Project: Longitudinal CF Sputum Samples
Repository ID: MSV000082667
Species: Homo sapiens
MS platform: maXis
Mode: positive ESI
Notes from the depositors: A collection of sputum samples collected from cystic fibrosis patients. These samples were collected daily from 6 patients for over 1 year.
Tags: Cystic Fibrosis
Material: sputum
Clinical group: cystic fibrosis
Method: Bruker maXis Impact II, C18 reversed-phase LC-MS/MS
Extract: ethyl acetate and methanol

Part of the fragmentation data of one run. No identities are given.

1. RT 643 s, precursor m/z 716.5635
181.0809 | 6
184.0698 | 100
185.0724 | 4
237.2191 | 4
252.2637 | 9
253.2724 | 6
264.2675 | 29
265.2662 | 12
282.2834 | 6
308.3049 | 8
314.2591 | 4
324.1439 | 4
339.2896 | 6
369.2093 | 4
406.2385 | 6
409.2318 | 4
478.3228 | 4
482.3620 | 4
485.2573 | 5
506.4891 | 5
518.4973 | 17
519.4919 | 8
536.5020 | 7
577.5198 | 10
577.5570 | 6
655.4586 | 9
699.5681 | 7
713.6440 | 5
714.4331 | 5

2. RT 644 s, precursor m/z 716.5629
184.0712 | 100
187.0712 | 7
199.1470 | 4
247.2371 | 5
254.2604 | 5
257.1022 | 5
263.0914 | 5
264.2648 | 48
265.2666 | 6
272.2583 | 5
282.2823 | 4
338.2706 | 5
378.2843 | 5
479.3527 | 4
506.4917 | 11
518.4933 | 10
519.5088 | 13
536.5067 | 6

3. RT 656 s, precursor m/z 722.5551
91.0495 | 2
97.0585 | 3
105.0613 | 2
129.0477 | 2
146.9813 | 1
164.0042 | 2
184.0711 | 33
185.0781 | 3
185.1473 | 2
203.1732 | 2
247.2398 | 2
265.2512 | 2
269.0802 | 2
279.2598 | 2
282.2791 | 2
361.2682 | 2
362.2641 | 2
364.2538 | 2
386.2414 | 2
391.1726 | 2
437.2208 | 1
438.2932 | 2
483.3479 | 1
578.5171 | 2
664.4643 | 2
680.4893 | 3
681.4833 | 2
706.5392 | 1
719.5523 | 1
720.5807 | 3
722.5596 | 100

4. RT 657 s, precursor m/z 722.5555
184.0711 | 43
185.0731 | 6
279.2661 | 2
361.2730 | 2
583.5155 | 2
681.5190 | 2
720.5937 | 2
722.5565 | 100

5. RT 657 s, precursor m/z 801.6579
179.9841 | 5
184.0713 | 100
186.0739 | 7
315.2077 | 5
361.2708 | 6
445.3266 | 5
469.3160 | 5
507.4026 | 5
755.5037 | 7
755.5601 | 11
757.5216 | 9
797.6273 | 6
799.5505 | 11

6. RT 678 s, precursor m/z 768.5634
146.9800 | 6
164.0049 | 20
184.0709 | 100
185.0715 | 8
195.0031 | 5
293.1752 | 4
599.5092 | 5
605.5468 | 6
625.4995 | 5
627.5333 | 9
629.5358 | 7
644.5212 | 5
707.4919 | 6
708.5077 | 4
766.5809 | 16

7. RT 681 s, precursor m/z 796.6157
98.9793 | 6
109.0939 | 5
145.9936 | 10
146.9773 | 20
164.9423 | 6
184.0699 | 100
184.1933 | 8
185.0773 | 11
253.0969 | 4
310.1299 | 5
375.2624 | 7
412.2701 | 4
415.2261 | 6
457.2392 | 8
459.2595 | 6
506.3438 | 5
573.4799 | 5
590.5502 | 6
600.5106 | 5
600.5553 | 6
605.5377 | 7
605.5739 | 10
652.5459 | 9
655.5717 | 17
698.4922 | 6
735.5204 | 14
736.5355 | 8
737.5531 | 14
751.5158 | 6
757.5358 | 8
781.5331 | 4
793.4954 | 6
793.5688 | 5
793.6124 | 8
794.5009 | 12
794.5983 | 16

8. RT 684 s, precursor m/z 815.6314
184.0703 | 100
185.0791 | 20
207.9935 | 24
507.3651 | 7
528.3499 | 6
573.5101 | 6
606.5604 | 5
607.5458 | 7
629.5428 | 7
635.5575 | 6
651.3268 | 5
724.5066 | 6
751.5331 | 7
756.5493 | 7
757.5504 | 6
760.5148 | 6
771.5167 | 5
812.6103 | 8
813.5310 | 6
815.6385 | 5

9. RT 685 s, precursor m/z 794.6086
86.0917 | 11
115.0704 | 7
125.0018 | 9
133.0984 | 8
146.9786 | 23
162.9514 | 9
184.0711 | 100
185.1024 | 6
186.0777 | 16
198.9821 | 10
277.1753 | 5
321.2820 | 6
330.2480 | 7
339.2916 | 13
457.2279 | 12
531.2737 | 6
590.5499 | 9
591.5488 | 6
605.5615 | 13
606.5551 | 6
607.5544 | 5
611.5757 | 5
626.4040 | 8
651.5399 | 10
652.5287 | 6
655.5867 | 6
733.5235 | 13
734.5306 | 7
735.5239 | 10
736.5739 | 7
752.5744 | 6
781.6876 | 9
792.5659 | 5
794.6102 | 29

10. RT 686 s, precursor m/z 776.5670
95.0801 | 8
135.0786 | 6
146.9796 | 6
164.0031 | 18
165.1621 | 4
184.0717 | 100
184.1541 | 5
187.0734 | 5
192.0049 | 5
219.1720 | 6
285.2682 | 6
361.2699 | 14
385.2716 | 6
387.2940 | 10
388.3038 | 4
389.3267 | 5
440.3065 | 6
465.2373 | 5
591.5833 | 4
597.4859 | 18
603.5200 | 5
632.2349 | 4
636.5754 | 4
637.5587 | 4
643.5834 | 5
721.4776 | 12
730.4910 | 4
731.5068 | 27
732.5094 | 12
733.5358 | 6
735.5400 | 6
751.5530 | 5
772.6157 | 5
773.6276 | 6
774.5402 | 16
776.5558 | 11

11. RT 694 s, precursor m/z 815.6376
86.0893 | 7
146.9791 | 10
184.0708 | 100
185.0752 | 11
207.9933 | 10
257.1198 | 7
547.3264 | 8
571.4676 | 4
605.5487 | 4
628.5195 | 4
633.5222 | 5
726.4830 | 5
757.5529 | 5
759.5500 | 6
812.5588 | 4
812.6114 | 9
813.6168 | 19

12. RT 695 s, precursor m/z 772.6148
120.9601 | 5
164.0055 | 17
184.0706 | 100
184.1184 | 5
185.0736 | 15
279.2673 | 4
551.5302 | 4
565.5284 | 5
599.4942 | 4
629.5315 | 5
630.5341 | 6
731.4972 | 8
769.5886 | 10
770.5429 | 4
770.6070 | 9
772.6142 | 7

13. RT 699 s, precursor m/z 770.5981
146.9773 | 4
164.0050 | 13
182.0126 | 4
184.0695 | 100
185.0726 | 6
194.9978 | 5
489.3886 | 4
565.5419 | 5
577.5335 | 5
605.5509 | 8
626.5360 | 5
628.5404 | 11
633.5623 | 6
712.5491 | 4
731.5096 | 9
768.4985 | 11
768.5875 | 12

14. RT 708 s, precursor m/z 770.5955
146.9762 | 7
163.9989 | 4
184.0714 | 100
184.1125 | 7
185.0775 | 8
187.0737 | 6
239.1313 | 6
263.1280 | 5
280.1106 | 6
302.2289 | 5
307.2956 | 5
325.1349 | 5
382.3227 | 4
563.5447 | 4
578.5261 | 5
607.5450 | 4
627.5206 | 9
629.5448 | 4
707.4814 | 5
712.5346 | 4
725.4977 | 5
727.4856 | 6
731.5018 | 7
731.5409 | 4
768.5198 | 6
768.6191 | 7
770.5975 | 8

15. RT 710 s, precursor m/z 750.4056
120.9624 | 4
125.1280 | 5
135.1127 | 4
149.1357 | 4
164.0052 | 14
184.0686 | 22
185.0731 | 5
307.2969 | 5
361.2773 | 15
362.2728 | 4
392.2919 | 6
606.5556 | 5
705.4709 | 6
707.5017 | 6
708.5002 | 4
709.3788 | 100
710.3853 | 41
710.5236 | 5
711.3781 | 53
712.3788 | 14
748.5360 | 5

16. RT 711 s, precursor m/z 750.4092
120.9614 | 6
164.0060 | 4
171.1235 | 4
184.0667 | 17
361.2760 | 8
605.5679 | 5
606.5520 | 9
608.5662 | 4
611.5406 | 5
707.4913 | 8
709.3824 | 100
709.5139 | 8
710.3882 | 41
711.3774 | 56
712.3835 | 38

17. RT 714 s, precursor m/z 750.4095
109.0948 | 6
153.1242 | 5
164.0161 | 6
247.2395 | 5
339.2912 | 7
361.2766 | 16
362.2731 | 7
385.1847 | 4
389.3037 | 5
605.5480 | 15
606.5742 | 7
609.5248 | 11
610.5399 | 4
611.5481 | 17
612.5553 | 5
707.5105 | 7
709.3751 | 100
710.3836 | 47
710.5292 | 4
711.3807 | 26
712.3795 | 6
747.6024 | 8
748.5378 | 12

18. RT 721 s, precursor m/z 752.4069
184.0696 | 8
269.2281 | 8
307.2985 | 7
361.2717 | 9
389.3006 | 4
551.5034 | 5
573.4921 | 7
611.5295 | 7
697.4723 | 6
707.5058 | 6
709.3810 | 100
709.5143 | 8
710.3846 | 57
711.3839 | 66
712.3848 | 28
713.3932 | 6
750.5378 | 8
750.5834 | 5

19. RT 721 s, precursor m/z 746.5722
105.1096 | 5
133.0866 | 4
158.9700 | 5
164.0065 | 11
184.0695 | 67
184.1032 | 9
191.2071 | 5
204.1727 | 4
215.1399 | 5
221.1155 | 5
248.2465 | 4
263.2439 | 5
265.2541 | 6
279.2688 | 6
340.2932 | 4
359.2682 | 6
385.2704 | 6
427.1732 | 5
587.5324 | 5
589.5113 | 5
603.5392 | 11
604.5360 | 5
605.5507 | 37
606.5540 | 16
619.5032 | 5
640.4771 | 6
684.5016 | 7
703.7098 | 5
705.4781 | 5
706.4783 | 5
706.5680 | 6
707.4861 | 10
709.3770 | 100
709.5078 | 5
710.3848 | 17
744.4837 | 8

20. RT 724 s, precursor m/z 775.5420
120.9616 | 7
145.0960 | 6
164.0084 | 9
184.0702 | 100
194.9958 | 13
211.1463 | 5
262.2527 | 5
293.1081 | 4
293.2105 | 4
367.2088 | 5
390.2823 | 5
457.2354 | 4
472.4124 | 5
503.4183 | 5
575.5068 | 7
599.5135 | 5
613.5562 | 4
632.5790 | 4
635.5200 | 6
636.5404 | 6
687.9423 | 9
731.5015 | 9
731.6490 | 5
732.4970 | 7
733.5168 | 15
734.5013 | 5
736.5174 | 6
741.4335 | 4
772.5154 | 9
772.6186 | 9
773.6309 | 6

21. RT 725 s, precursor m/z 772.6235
86.0897 | 6
109.0996 | 10
120.9653 | 7
127.1090 | 5
146.9793 | 7
164.0047 | 10
184.0706 | 100
185.0780 | 11
185.9881 | 5
194.0933 | 7
194.9961 | 5
195.1734 | 7
207.1416 | 5
240.1639 | 5
283.1760 | 6
307.3083 | 7
370.1450 | 6
417.2325 | 5
463.2254 | 7
481.2402 | 6
510.3863 | 6
565.5848 | 6
606.5767 | 8
611.5256 | 6
628.5417 | 7
629.5511 | 7
630.5552 | 6
632.5662 | 6
713.5402 | 6
726.5068 | 6
727.4585 | 7
729.5117 | 5
731.5027 | 23
768.5435 | 8
770.5123 | 18
770.6154 | 9

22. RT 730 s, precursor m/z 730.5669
81.0606 | 4
109.0996 | 6
184.0710 | 100
247.2432 | 7
337.2722 | 11
338.2729 | 8
339.2903 | 15
392.2952 | 7
393.2916 | 6
586.5274 | 5
587.5364 | 6
591.5697 | 4
728.5744 | 7

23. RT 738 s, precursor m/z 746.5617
98.0985 | 7
109.0921 | 5
111.1122 | 6
124.9896 | 6
138.0536 | 6
164.0040 | 25
167.9760 | 8
184.0710 | 100
185.0774 | 11
195.0038 | 6
195.0954 | 5
279.2615 | 7
340.2877 | 6
354.1156 | 5
385.2619 | 7
420.2452 | 5
489.4485 | 8
495.2595 | 6
526.3426 | 7
585.5330 | 6
586.5308 | 6
603.5201 | 8
604.5361 | 15
605.5493 | 25
606.5714 | 12
607.5567 | 9
650.5109 | 5
685.5016 | 5
705.4847 | 7
706.4973 | 7
707.5072 | 13
743.5662 | 10
743.6112 | 6
744.5141 | 21
744.5837 | 9
745.0010 | 7

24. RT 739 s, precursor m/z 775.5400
97.0641 | 6
104.1061 | 7
121.0995 | 5
164.0033 | 10
164.9909 | 6
184.0709 | 100
185.0735 | 10
194.9974 | 7
251.1322 | 5
259.2398 | 5
273.1035 | 6
285.2197 | 7
306.1069 | 7
347.0122 | 6
361.2833 | 8
371.1678 | 5
386.2886 | 6
387.2858 | 5
481.2349 | 4
491.5684 | 5
505.2227 | 5
631.5670 | 5
651.5524 | 7
654.5409 | 5
711.5257 | 5
729.5024 | 5
730.5040 | 5
731.4955 | 21
732.4936 | 21
733.4896 | 10
752.5496 | 4
772.5165 | 9
772.5999 | 9
773.3808 | 6
773.5242 | 9
775.5344 | 8

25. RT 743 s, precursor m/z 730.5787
93.0622 | 5
111.0727 | 4
121.0954 | 5
146.9774 | 5
150.1337 | 6
184.0694 | 100
184.1488 | 5
195.0932 | 4
205.1333 | 6
295.3041 | 5
308.3040 | 11
317.2028 | 5
337.2789 | 15
338.2750 | 5
339.2861 | 24
340.2877 | 10
341.3237 | 6
392.2901 | 6
544.5132 | 7
587.5311 | 6
671.4794 | 4
727.5358 | 4

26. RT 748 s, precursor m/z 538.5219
123.1131 | 5
252.2667 | 8
256.2623 | 9
264.2661 | 100
265.2677 | 13
281.2954 | 5
282.2777 | 23
283.2801 | 8

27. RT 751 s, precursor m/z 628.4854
127.1220 | 9
207.1373 | 6
223.0620 | 6
226.0422 | 6
269.1239 | 5
281.0675 | 7
296.3305 | 6
299.0603 | 5
309.1287 | 6
342.0095 | 5
353.2707 | 5
355.0714 | 13
381.1674 | 5
395.1702 | 5
437.1534 | 6
542.4884 | 5
560.4976 | 100
561.5029 | 66
562.5030 | 12
590.5030 | 8

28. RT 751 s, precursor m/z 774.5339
125.0017 | 7
164.0030 | 9
184.0698 | 100
184.1119 | 5
194.9995 | 13
253.2149 | 7
275.1417 | 7
283.2616 | 6
291.1626 | 6
311.3038 | 6
355.0809 | 8
359.0251 | 5
359.1976 | 6
359.2994 | 8
379.3068 | 5
385.2738 | 6
439.2121 | 5
457.2227 | 5
473.3057 | 5
508.3621 | 6
530.3635 | 5
537.4705 | 5
572.4659 | 5
606.5421 | 6
631.5075 | 9
631.5809 | 7
632.5761 | 7
634.5090 | 6
677.5623 | 5
711.5341 | 6
731.4943 | 10
732.4912 | 17
770.5925 | 6
772.0358 | 6
772.5205 | 25
772.6259 | 14

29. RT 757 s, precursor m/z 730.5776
124.9965 | 11
163.0717 | 7
184.0695 | 100
185.0701 | 8
207.2120 | 8
269.2468 | 7
285.1377 | 9
297.1337 | 9
306.2727 | 8
307.2840 | 10
337.2740 | 52
338.2777 | 13
339.2962 | 35
340.2901 | 18
357.2110 | 6
390.2759 | 7
392.2964 | 6
531.4810 | 5
545.4691 | 5
551.5661 | 10
586.5289 | 11
612.3462 | 6
627.5596 | 7
667.5432 | 7
668.5197 | 8
684.5082 | 6
714.5800 | 9
727.4973 | 6
727.5647 | 9
728.5690 | 7

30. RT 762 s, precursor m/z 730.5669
95.0794 | 6
109.0591 | 6
111.1120 | 14
135.1126 | 10
146.9784 | 7
184.0712 | 100
205.1887 | 7
223.0538 | 8
239.0859 | 5
263.1635 | 9
265.2506 | 6
293.3000 | 6
307.3070 | 9
310.3037 | 5
337.2747 | 28
338.3100 | 8
339.2888 | 39
342.2894 | 6
365.3006 | 6
367.1705 | 5
392.2974 | 8
405.3157 | 7
447.2781 | 6
461.3502 | 6
462.2928 | 6
481.2806 | 5
543.4862 | 7
559.3962 | 5
568.5574 | 6
579.5411 | 6
585.5101 | 6
586.5359 | 5
588.4053 | 6
589.5492 | 7
606.5425 | 7
647.3753 | 7

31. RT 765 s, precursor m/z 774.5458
104.1017 | 6
120.9624 | 15
145.9916 | 5
164.0082 | 6
184.0703 | 100
191.9953 | 7
195.0042 | 9
261.2674 | 5
265.1669 | 6
267.1172 | 5
334.1320 | 5
341.3115 | 4
385.2706 | 8
390.2721 | 5
555.3718 | 5
559.4909 | 6
601.5529 | 4
613.3477 | 5
613.5375 | 4
631.5620 | 6
633.5256 | 11
635.5248 | 5
635.5728 | 4
636.5417 | 6
652.5416 | 5
709.0085 | 5
729.4718 | 5
731.5095 | 27
733.5126 | 6
736.9648 | 5
770.5459 | 7
771.5180 | 6
771.6068 | 9
772.5174 | 20
772.6105 | 9
774.5419 | 32

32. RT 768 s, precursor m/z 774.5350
109.0971 | 4
120.9622 | 7
164.0028 | 7
175.1218 | 7
184.0709 | 100
185.0768 | 9
195.0938 | 4
211.0952 | 9
247.2373 | 7
275.1133 | 5
279.2813 | 6
321.1521 | 4
341.1599 | 7
361.2748 | 5
386.2780 | 4
433.2257 | 7
473.3006 | 5
484.2692 | 6
529.4569 | 5
598.4375 | 5
631.4976 | 5
634.5390 | 6
652.5394 | 4
729.4833 | 7
731.5007 | 9
732.5358 | 8
733.5127 | 11
743.4485 | 6
770.5153 | 7
771.5018 | 9
771.6259 | 8
772.5070 | 26
772.6082 | 14

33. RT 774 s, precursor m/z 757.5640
146.9799 | 14
184.0710 | 100
185.0727 | 5
337.2780 | 5
573.4887 | 6
574.4874 | 6
697.4800 | 6
757.5678 | 7

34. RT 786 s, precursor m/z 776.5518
81.0593 | 4
86.1007 | 7
97.0793 | 6
111.1130 | 5
120.9625 | 4
121.0951 | 5
146.9772 | 11
161.1364 | 7
164.0049 | 9
164.0840 | 8
165.0103 | 4
177.1669 | 7
184.0715 | 100
185.0804 | 6
189.1587 | 5
221.1502 | 5
223.0890 | 7
224.0638 | 4
293.2897 | 4
329.1472 | 5
332.3490 | 6
341.2904 | 6
355.0698 | 7
361.2727 | 6
387.2923 | 9
447.2934 | 4
597.4664 | 4
611.5470 | 5
635.5774 | 4
731.5028 | 13
732.5121 | 16
734.5298 | 8
735.5267 | 5
772.4930 | 5
774.5482 | 18
776.5549 | 13

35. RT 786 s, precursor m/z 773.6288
164.0056 | 8
184.0712 | 100
185.0764 | 8
195.0020 | 8
729.4767 | 4
731.4978 | 8
732.5319 | 6
770.5959 | 5
771.4990 | 9
771.6064 | 5
773.6290 | 4

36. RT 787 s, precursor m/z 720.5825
95.0779 | 7
120.9615 | 11
121.0961 | 5
123.0857 | 9
123.1142 | 5
135.1128 | 5
164.0045 | 33
165.0141 | 9
184.0694 | 100
185.0796 | 8
194.9992 | 8
219.2129 | 7
239.2304 | 9
263.2542 | 7
267.2679 | 7
279.2749 | 4
280.2760 | 5
313.2699 | 5
366.1635 | 6
379.2803 | 5
387.2448 | 5
399.2376 | 5
423.1867 | 7
482.3661 | 7
559.5009 | 14
561.5512 | 5
577.5202 | 16
578.5221 | 11
581.4935 | 10
583.5051 | 6
679.4672 | 41
680.4576 | 10
681.4879 | 16
717.4577 | 5
717.5118 | 7
718.4446 | 7

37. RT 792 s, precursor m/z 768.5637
110.0681 | 6
120.9603 | 10
146.9804 | 9
164.0038 | 19
184.0700 | 100
185.0762 | 8
563.5195 | 4
564.5424 | 6
565.5582 | 6
605.5557 | 6
627.5311 | 15
629.5437 | 15
630.5537 | 6
707.5074 | 5
709.5166 | 20
710.5165 | 5
711.5218 | 9
725.5084 | 15
768.5609 | 18

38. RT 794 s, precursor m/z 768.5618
101.0647 | 6
164.0056 | 13
184.0709 | 100
195.0001 | 9
226.9529 | 5
563.5392 | 6
605.5461 | 4
627.5427 | 7
631.5605 | 5
709.5013 | 10
725.5078 | 7
766.5560 | 4

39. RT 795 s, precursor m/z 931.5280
123.1210 | 7
146.9763 | 7
184.0704 | 33
203.1445 | 11
233.2252 | 6
236.1685 | 7
267.0856 | 6
283.0140 | 7
286.9878 | 60
304.1463 | 8
305.0064 | 5
333.9149 | 6
336.9803 | 6
339.2870 | 6
356.2137 | 12
369.2226 | 8
430.9187 | 5
443.2575 | 6
536.3423 | 6
653.5708 | 12
654.5626 | 6
655.5721 | 11
656.5637 | 10
680.6171 | 6
682.2487 | 6
692.5997 | 6
743.5548 | 8
760.6336 | 6
782.5849 | 8
794.6127 | 8
795.5217 | 10
812.5999 | 8
927.7086 | 6
928.4944 | 6
929.7260 | 17
931.5336 | 100

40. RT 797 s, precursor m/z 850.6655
184.0706 | 100
185.0728 | 6
848.6520 | 5
850.6669 | 13
